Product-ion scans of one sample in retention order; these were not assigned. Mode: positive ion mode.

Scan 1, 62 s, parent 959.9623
# m/z, RA
959.969, 100
957.985, 2
758.813, 2
747.233, 2
725.274, 2
641.603, 2
577.198, 2
366.187, 2
273.904, 2
258.115, 2

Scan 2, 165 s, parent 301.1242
# m/z, RA
301.126, 100
299.143, 6
299.073, 4
283.114, 13
269.100, 14
255.084, 11
240.051, 3
222.041, 5
165.089, 7
100.993, 3

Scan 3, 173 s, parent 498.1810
# m/z, RA
498.185, 100
496.241, 11
496.191, 10
495.256, 9
481.241, 9
304.115, 9
301.122, 14
292.150, 10
278.137, 10
265.142, 9

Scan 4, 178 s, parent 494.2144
# m/z, RA
494.215, 100
492.210, 19
432.467, 7
399.226, 7
398.228, 10
396.067, 7
379.165, 7
292.157, 12
290.134, 8
268.105, 7

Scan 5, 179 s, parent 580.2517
# m/z, RA
436.189, 18
435.208, 19
434.195, 100
423.147, 13
361.186, 13
356.107, 13
347.194, 17
292.152, 24
230.143, 13
155.030, 19

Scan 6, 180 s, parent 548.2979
# m/z, RA
548.302, 100
546.238, 18
452.218, 17
450.223, 28
400.242, 20
356.222, 16
305.136, 30
293.151, 22
292.153, 41
277.141, 25

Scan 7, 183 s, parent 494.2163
# m/z, RA
494.217, 100
452.206, 3
435.179, 2
432.209, 2
399.232, 2
398.229, 8
356.226, 4
355.223, 6
292.147, 2
202.119, 3

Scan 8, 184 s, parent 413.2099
# m/z, RA
413.211, 100
411.236, 12
397.376, 4
375.158, 5
355.123, 4
337.179, 6
294.995, 4
182.107, 4
147.082, 4
135.077, 4

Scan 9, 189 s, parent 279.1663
# m/z, RA
279.168, 100
265.117, 9
263.150, 10
216.125, 10
172.071, 9
158.108, 9
142.080, 9
133.109, 9
128.073, 16
64.952, 9

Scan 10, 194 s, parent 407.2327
# m/z, RA
407.236, 100
405.197, 28
392.225, 22
391.198, 11
344.654, 11
297.191, 11
283.159, 14
275.018, 13
213.974, 11
151.073, 23

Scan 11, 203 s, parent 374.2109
# m/z, RA
372.296, 85
372.187, 84
372.121, 84
342.189, 100
332.219, 76
207.043, 80
191.068, 93
170.121, 72
109.108, 89
107.037, 70

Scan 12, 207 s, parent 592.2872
# m/z, RA
592.291, 100
590.317, 18
539.502, 4
510.211, 9
508.193, 5
376.377, 4
299.219, 5
268.166, 5
212.097, 4
211.070, 5

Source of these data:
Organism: Cyanobacteria
Mass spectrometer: maXis
Study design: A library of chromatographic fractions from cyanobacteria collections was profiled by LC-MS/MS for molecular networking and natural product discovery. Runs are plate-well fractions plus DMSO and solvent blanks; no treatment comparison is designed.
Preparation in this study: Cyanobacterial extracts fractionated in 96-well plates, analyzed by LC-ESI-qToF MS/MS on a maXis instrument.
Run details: method: LC-ESI-qToF MS/MS, maXis
Project: Cyanobacteria
